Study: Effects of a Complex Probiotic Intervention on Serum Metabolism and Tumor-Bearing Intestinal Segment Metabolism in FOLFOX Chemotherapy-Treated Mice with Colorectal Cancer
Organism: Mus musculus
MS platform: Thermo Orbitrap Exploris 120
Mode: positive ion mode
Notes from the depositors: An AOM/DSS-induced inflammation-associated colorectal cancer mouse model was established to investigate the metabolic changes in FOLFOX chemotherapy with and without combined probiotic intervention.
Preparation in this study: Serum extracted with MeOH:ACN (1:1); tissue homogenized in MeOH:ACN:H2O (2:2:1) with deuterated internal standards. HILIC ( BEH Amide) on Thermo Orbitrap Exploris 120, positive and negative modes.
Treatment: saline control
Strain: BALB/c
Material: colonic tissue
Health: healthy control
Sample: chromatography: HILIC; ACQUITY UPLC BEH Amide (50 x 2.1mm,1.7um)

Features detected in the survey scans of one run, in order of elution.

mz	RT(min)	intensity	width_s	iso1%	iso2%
257.113	1.21	2.0e5	7	-	-
1192.092	1.22	9.2e5	10	21	-
1190.095	1.22	5.8e5	10	-	-
452.394	1.22	1.8e5	53	45	-
529.338	1.23	1.7e6	5	34	-
210.135	1.23	6.1e5	6	-	-
551.320	1.23	3.6e5	4	27	-
200.078	1.23	3.3e5	5	-	-
168.051	1.23	2.5e5	5	-	-
173.085	1.23	2.0e5	43	-	-
505.037	1.23	1.9e5	3	-	-
1113.585	1.23	1.7e5	14	100	-
299.305	1.23	1.7e5	5	-	-
227.970	1.23	1.6e5	5	-	-
158.165	1.23	1.5e5	6	-	-
979.079	1.23	1.5e5	7	-	-
119.035	1.24	1.3e6	7	8	-
311.040	1.24	8.7e5	5	-	-
181.009	1.24	5.8e5	5	-	-
196.984	1.24	5.8e5	5	-	-
566.381	1.24	5.4e5	9	31	-
154.073	1.24	4.0e5	5	-	-
110.035	1.24	4.0e5	6	-	-
178.072	1.24	3.4e5	6	-	-
115.063	1.24	3.2e5	5	-	-
212.958	1.24	3.1e5	4	-	-
1188.097	1.24	2.9e5	8	-	-
160.061	1.24	2.6e5	5	-	-
227.125	1.24	2.6e5	4	-	-
175.999	1.24	2.1e5	4	-	-
567.143	1.24	2.0e5	3	-	-
823.067	1.24	1.9e5	15	-	-
160.024	1.24	1.8e5	5	-	-
136.038	1.24	1.6e5	7	-	-
317.048	1.24	1.5e5	4	-	-
1194.089	1.25	1.1e6	9	-	-
1196.086	1.25	7.7e5	10	-	-
496.420	1.25	2.8e5	37	-	-
393.224	1.25	1.6e5	5	-	-
1198.083	1.26	6.3e5	9	-	-
526.431	1.26	2.9e5	69	-	-
570.457	1.26	2.5e5	38	30	-
137.032	1.28	8.4e5	7	-	-
286.080	1.28	2.8e5	3	-	-
248.124	1.28	2.6e5	4	-	-
980.079	1.28	1.5e5	13	-	-
180.032	1.34	1.7e6	3	-	-
319.227	1.34	2.6e5	4	-	-
733.996	1.35	1.0e6	3	-	-
735.994	1.35	9.2e5	3	-	-
741.099	1.35	7.8e5	3	-	-
731.999	1.35	7.7e5	3	-	-
739.101	1.35	7.3e5	3	-	-
743.095	1.35	6.2e5	3	-	-
737.990	1.35	5.5e5	3	-	-
718.021	1.35	5.1e5	3	-	-
720.019	1.35	4.3e5	3	-	-
745.093	1.35	4.2e5	3	-	-
737.103	1.35	3.9e5	3	-	-
730.002	1.35	3.7e5	3	-	-
143.082	1.35	3.4e5	4	-	-
258.108	1.35	3.3e5	4	-	-
154.072	1.35	3.2e5	3	-	-
716.024	1.35	3.2e5	3	-	-
337.237	1.35	2.8e5	5	-	-
358.980	1.35	2.5e5	5	-	-
345.003	1.35	2.1e5	3	-	-
220.096	1.35	2.0e5	4	-	-
722.016	1.35	1.9e5	4	-	-
366.081	1.35	1.6e5	3	-	-
343.005	1.35	1.5e5	3	-	-
120.055	1.37	1.9e6	15	-	-
250.104	1.37	1.6e6	4	-	-
302.088	1.37	1.1e6	15	16	-
482.421	1.37	1.1e6	6	33	-
295.066	1.37	9.7e5	3	-	-
331.205	1.37	8.7e5	3	16	-
552.366	1.37	6.7e5	8	30	-
240.232	1.37	5.8e5	5	-	-
554.287	1.37	5.4e5	5	-	-
504.405	1.37	5.2e5	5	39	-
750.543	1.37	4.5e5	17	-	-
780.552	1.37	4.1e5	14	58	-
748.528	1.37	3.9e5	14	56	-
311.040	1.37	3.7e5	3	-	-
248.124	1.37	3.5e5	7	-	-
756.553	1.37	3.5e5	18	-	-
752.558	1.37	3.2e5	15	46	-
169.076	1.37	3.1e5	29	-	-
463.282	1.37	2.9e5	26	26	-
183.101	1.37	2.7e5	7	-	-
510.355	1.37	2.7e5	5	-	-
820.525	1.37	2.6e5	13	-	-
798.539	1.37	2.4e5	16	-	-
739.987	1.37	2.2e5	4	-	-
377.230	1.37	2.2e5	4	-	-
241.129	1.37	2.2e5	7	-	-
212.957	1.37	2.1e5	6	-	-
796.524	1.37	2.1e5	16	-	-
179.081	1.37	2.0e5	23	-	-
738.087	1.37	2.0e5	5	-	-
746.568	1.37	1.9e5	18	60	-
740.085	1.37	1.8e5	5	-	-
805.555	1.37	1.8e5	16	-	-
506.420	1.37	1.8e5	6	-	-
564.365	1.37	1.7e5	14	-	-
400.306	1.37	1.7e5	5	-	-
175.999	1.37	1.6e5	7	-	-
508.436	1.37	1.6e5	5	-	-
478.293	1.37	1.6e5	3	-	-
139.050	1.38	1.3e6	5	-	-
530.287	1.38	8.7e5	7	26	-
162.066	1.38	7.5e5	23	-	-
724.527	1.38	5.8e5	17	46	25
196.983	1.38	4.3e5	7	-	-
121.040	1.38	3.2e5	4	-	-
466.389	1.38	2.6e5	7	-	-
774.541	1.38	2.2e5	15	-	-
508.339	1.38	2.1e5	5	-	-
393.204	1.38	1.5e5	4	-	-
767.578	1.38	1.5e5	8	-	-
770.511	1.38	1.4e5	13	-	-
258.145	1.39	5.4e5	9	-	-
181.009	1.39	4.7e5	8	-	-
341.243	1.39	3.3e5	5	-	-
464.373	1.39	2.1e5	8	-	-
674.319	1.39	2.1e5	4	-	-
848.557	1.39	1.5e5	12	-	-
538.281	1.40	7.6e5	4	35	-
478.389	1.40	7.4e5	9	35	-
652.337	1.40	7.3e5	5	46	-
554.255	1.40	6.7e5	4	33	-
516.299	1.40	6.6e5	4	35	-
561.357	1.40	6.4e5	5	37	-
480.278	1.40	5.7e5	5	30	-
498.288	1.40	4.0e5	4	-	-
156.984	1.40	4.0e5	15	-	-
576.237	1.40	2.6e5	4	-	-
832.583	1.40	2.5e5	13	66	-
751.546	1.40	2.2e5	15	-	-
296.101	1.40	2.1e5	9	-	-
174.066	1.40	1.8e5	24	-	-
251.996	1.40	1.7e5	7	-	-
599.313	1.40	1.6e5	3	-	-
352.165	1.40	1.5e5	5	-	-
583.339	1.40	1.5e5	3	-	-
388.244	1.40	1.5e5	4	-	-
476.373	1.41	2.0e6	8	30	-
456.405	1.41	1.9e6	9	29	-
480.405	1.41	9.5e5	8	34	-
804.551	1.41	3.2e5	15	-	-
175.050	1.41	1.9e5	25	-	-
158.981	1.41	1.5e5	16	-	-
128.143	1.42	7.3e5	5	-	-
140.118	1.42	5.0e5	29	-	-
231.076	1.42	3.2e5	4	-	-
362.121	1.42	2.3e5	5	-	-
170.092	1.42	2.3e5	15	-	-
127.073	1.42	1.6e5	5	-	-
226.082	1.43	1.7e6	5	10	-
291.049	1.43	6.2e5	6	-	-
472.342	1.43	6.1e5	8	29	-
99.055	1.43	4.1e5	28	-	-
275.075	1.43	3.8e5	5	-	-
264.038	1.43	3.6e5	6	-	-
125.071	1.43	3.3e5	27	-	-
248.064	1.43	3.1e5	5	-	-
87.055	1.43	2.8e5	25	-	-
235.108	1.43	2.1e5	14	-	-
257.124	1.43	2.1e5	7	-	-
162.059	1.43	1.9e5	3	-	-
531.313	1.43	1.8e5	4	-	-
98.919	1.43	1.7e5	19	-	-
253.093	1.43	1.5e5	5	-	-
416.300	1.44	6.2e5	6	23	-
297.126	1.44	3.1e5	8	-	-
353.232	1.45	1.7e6	6	23	-
438.358	1.45	4.6e5	9	29	-
508.303	1.45	2.0e5	9	37	-
193.145	1.45	2.0e5	26	-	-
440.373	1.46	8.7e5	10	28	-
409.199	1.46	7.0e5	6	24	-
393.225	1.46	7.0e5	7	23	-
442.389	1.46	4.6e5	7	33	-
482.324	1.46	3.7e5	7	26	-
474.358	1.46	3.5e5	9	31	-
337.085	1.46	2.2e5	5	-	-
75.055	1.46	1.5e5	19	-	-
264.053	1.48	7.1e5	5	-	-
334.100	1.48	5.5e5	4	-	-
156.040	1.48	4.4e5	4	-	-
220.044	1.48	3.9e5	4	-	-
236.018	1.48	3.6e5	5	-	-
322.939	1.48	2.9e5	5	-	-
314.066	1.48	2.1e5	5	-	-
203.015	1.48	2.1e5	5	-	-
754.535	1.48	2.0e5	14	-	-
284.983	1.48	1.9e5	5	-	-
452.374	1.49	2.5e6	8	29	-
306.965	1.49	6.4e5	5	-	-
269.009	1.49	4.1e5	4	-	-
622.408	1.49	3.8e5	17	47	-
290.991	1.49	3.8e5	4	-	-
190.050	1.49	3.1e5	3	-	-
218.989	1.49	1.6e5	4	-	-
341.122	1.50	6.4e5	5	-	-
303.166	1.50	4.6e5	5	-	-
325.148	1.50	4.4e5	5	-	-
112.896	1.50	4.1e5	17	-	-
74.060	1.50	3.0e5	30	-	-
494.361	1.50	2.9e5	7	36	-
381.224	1.50	2.7e5	4	-	-
470.326	1.50	2.4e5	7	-	-
289.150	1.50	2.2e5	7	-	-
82.945	1.50	1.5e5	15	-	-
385.379	1.51	5.3e5	7	25	-
392.217	1.51	1.8e5	4	-	-
305.124	1.51	1.7e5	5	-	-
337.237	1.52	1.8e5	5	-	-
560.331	1.52	1.6e5	8	-	-
96.922	1.53	5.7e5	19	-	-
80.948	1.53	3.6e5	20	-	-
149.071	1.53	2.3e5	26	-	-
365.135	1.53	1.8e5	8	-	-
83.060	1.54	2.5e6	15	-	-
136.062	1.54	1.8e6	25	7	-
538.350	1.54	1.2e6	7	29	6
412.342	1.54	1.1e6	7	26	-
164.057	1.54	8.5e5	7	-	-
163.050	1.54	7.2e5	27	-	-
126.066	1.54	3.7e5	7	-	-
178.071	1.54	3.5e5	23	-	-
191.081	1.54	2.2e5	27	-	-
171.028	1.55	1.5e6	5	-	-
265.154	1.55	1.4e6	5	16	-
271.092	1.55	6.2e5	5	-	-
90.066	1.55	5.7e5	5	-	-
446.326	1.55	5.3e5	8	32	-
468.345	1.55	3.1e5	5	-	-
122.071	1.55	2.0e5	19	-	-
524.371	1.55	1.8e5	7	-	-
421.247	1.56	4.0e5	5	-	-
478.330	1.56	3.4e5	6	31	-
410.326	1.56	3.3e5	7	-	-
376.189	1.56	2.3e5	5	-	-
97.040	1.56	1.7e5	26	-	-
185.963	1.58	6.0e5	4	-	-
201.937	1.58	5.6e5	5	-	-
123.988	1.58	3.5e5	4	-	-
70.065	1.58	3.1e5	16	-	-
217.911	1.58	3.1e5	4	-	-
217.061	1.58	1.9e5	5	-	-
85.029	1.58	1.5e5	9	-	-
263.142	1.59	1.4e6	7	14	-
196.083	1.59	3.9e5	5	-	-
113.046	1.59	3.3e5	23	-	-
594.376	1.60	6.0e5	11	36	-
336.101	1.60	3.4e5	4	-	-
123.941	1.60	2.8e5	13	-	-
318.181	1.60	2.8e5	5	-	-
357.347	1.61	1.3e6	5	26	-
835.665	1.61	1.1e6	6	48	19
849.624	1.61	9.4e5	5	53	-
225.090	1.61	7.4e5	4	-	-
807.636	1.61	6.6e5	7	50	-
422.326	1.61	6.5e5	6	28	-
851.638	1.61	6.2e5	6	49	18
182.048	1.61	5.2e5	3	-	-
384.310	1.61	5.1e5	5	24	-
122.081	1.61	5.1e5	33	-	-
113.071	1.61	4.2e5	19	-	-
229.061	1.61	3.4e5	3	-	-
219.076	1.61	3.3e5	8	-	-
245.034	1.61	3.2e5	3	-	-
90.410	1.61	2.7e5	6	-	-
129.102	1.61	2.6e5	28	-	-
186.112	1.61	2.0e5	9	-	-
326.038	1.61	1.6e5	4	-	-
833.650	1.62	1.5e6	6	50	-
312.130	1.62	9.1e5	5	15	-
799.669	1.62	6.7e5	6	50	20
464.387	1.62	6.6e5	5	28	-
90.186	1.62	5.5e5	5	-	-
452.314	1.62	5.1e5	5	25	-
831.635	1.62	3.7e5	5	54	-
743.546	1.62	3.7e5	5	56	28
590.455	1.62	3.4e5	5	38	-
180.088	1.62	2.9e5	4	-	-
90.297	1.62	2.6e5	5	-	-
168.025	1.62	2.4e5	16	-	-
847.609	1.62	2.4e5	5	50	-
608.392	1.62	2.3e5	16	43	-
154.097	1.62	1.7e5	6	-	-
179.118	1.62	1.7e5	27	-	-
386.326	1.63	2.8e6	5	25	-
580.360	1.63	3.9e5	10	30	-
394.295	1.63	3.8e5	5	-	-
797.654	1.63	2.4e5	5	55	-
823.608	1.63	2.3e5	5	64	-
99.092	1.63	1.6e5	23	-	-
783.637	1.64	1.9e6	5	53	-
108.055	1.64	8.0e5	31	-	-
396.311	1.64	6.1e5	5	26	-
358.295	1.64	4.4e5	9	-	-
781.621	1.64	4.2e5	6	54	-
165.066	1.64	4.1e5	27	-	-
88.050	1.64	3.9e5	27	-	-
335.127	1.64	2.8e5	4	-	-
771.639	1.64	1.8e5	5	45	-
293.059	1.65	6.9e5	13	16	-
416.300	1.65	4.2e5	6	23	-
380.185	1.65	2.9e5	4	-	-
139.914	1.65	2.7e5	13	-	-
805.620	1.65	2.3e5	8	55	-
381.311	1.65	2.1e5	4	-	-
164.082	1.65	1.8e5	25	-	-
227.114	1.65	1.6e5	7	-	-
118.032	1.66	9.6e5	26	-	-
102.091	1.66	9.5e5	4	-	-
97.076	1.66	5.9e5	27	-	-
779.604	1.66	5.2e5	5	48	-
184.003	1.66	5.2e5	16	-	-
124.024	1.66	5.1e5	25	-	-
360.022	1.66	4.0e5	5	-	-
267.072	1.66	3.9e5	27	-	-
72.081	1.66	3.7e5	25	-	-
81.066	1.66	3.4e5	3	-	-
107.967	1.66	3.3e5	13	-	-
344.048	1.66	3.2e5	5	-	-
281.098	1.66	2.8e5	4	-	-
126.102	1.66	2.5e5	28	-	-
161.071	1.66	2.5e5	26	-	-
320.097	1.66	2.3e5	4	-	-
382.295	1.66	2.2e5	5	-	-
755.607	1.66	1.9e5	5	40	-
691.575	1.66	1.8e5	4	44	-
309.165	1.66	1.7e5	3	-	-
362.019	1.66	1.7e5	3	-	-
286.089	1.67	2.7e6	5	10	-
302.063	1.67	2.3e6	5	11	6
298.114	1.67	1.9e6	5	11	-
111.055	1.67	1.8e6	33	6	-
392.279	1.67	7.7e5	5	28	-
562.423	1.67	6.7e5	5	31	-
795.576	1.67	3.6e5	5	51	-
677.559	1.67	3.0e5	5	-	-
336.070	1.67	3.0e5	3	-	-
387.041	1.67	2.6e5	5	-	-
549.189	1.67	2.5e5	5	-	-
84.181	1.67	2.0e5	5	-	-
110.071	1.67	1.8e5	31	-	-
148.039	1.67	1.6e5	25	-	-
371.067	1.67	1.6e5	5	-	-
395.241	1.67	1.5e5	3	-	-
370.295	1.69	1.6e6	5	22	-
751.573	1.69	1.4e6	5	52	-
548.407	1.69	1.2e6	5	36	-
753.589	1.69	7.3e5	5	51	-
77.950	1.69	3.5e5	5	-	-
418.316	1.69	3.2e5	7	-	-
303.170	1.69	2.7e5	5	-	-
259.103	1.69	2.1e5	5	-	-
336.138	1.69	2.0e5	3	-	-
745.622	1.69	1.9e5	4	-	-
687.407	1.69	1.8e5	3	-	-
379.295	1.70	1.3e6	4	26	-
767.545	1.70	1.3e6	4	52	-
598.387	1.70	6.4e5	4	34	-
769.560	1.70	6.3e5	5	52	-
115.086	1.70	5.9e5	9	-	-
536.406	1.70	5.8e5	4	33	-
743.606	1.70	5.5e5	5	41	-
436.355	1.70	4.4e5	5	-	-
70.029	1.70	3.6e5	31	-	-
88.076	1.70	3.6e5	30	-	-
356.279	1.70	2.3e5	6	-	-
414.321	1.70	2.2e5	5	-	-
560.406	1.70	2.1e5	3	-	-
717.590	1.71	2.1e6	4	45	12
534.392	1.71	2.1e6	3	26	-
329.316	1.71	1.7e6	4	22	-
205.060	1.71	1.6e6	7	-	-
988.656	1.71	1.3e6	3	59	15
81.066	1.71	1.3e6	3	-	-
329.149	1.71	8.7e5	4	-	-
715.575	1.71	8.5e5	5	47	-
81.178	1.71	5.3e5	3	-	-
596.371	1.71	5.0e5	5	38	-
81.290	1.71	4.7e5	4	-	-
826.506	1.71	4.3e5	5	44	-
546.391	1.71	4.2e5	3	35	-
810.531	1.71	2.9e5	4	-	-
81.402	1.71	2.2e5	3	-	-
302.214	1.71	2.0e5	3	-	-
181.133	1.71	1.5e5	27	-	-
101.107	1.71	1.4e5	15	-	-
723.541	1.72	2.4e6	5	46	-
739.514	1.72	2.0e6	5	42	-
78.398	1.72	1.3e6	4	-	-
75.100	1.72	9.1e5	29	-	-
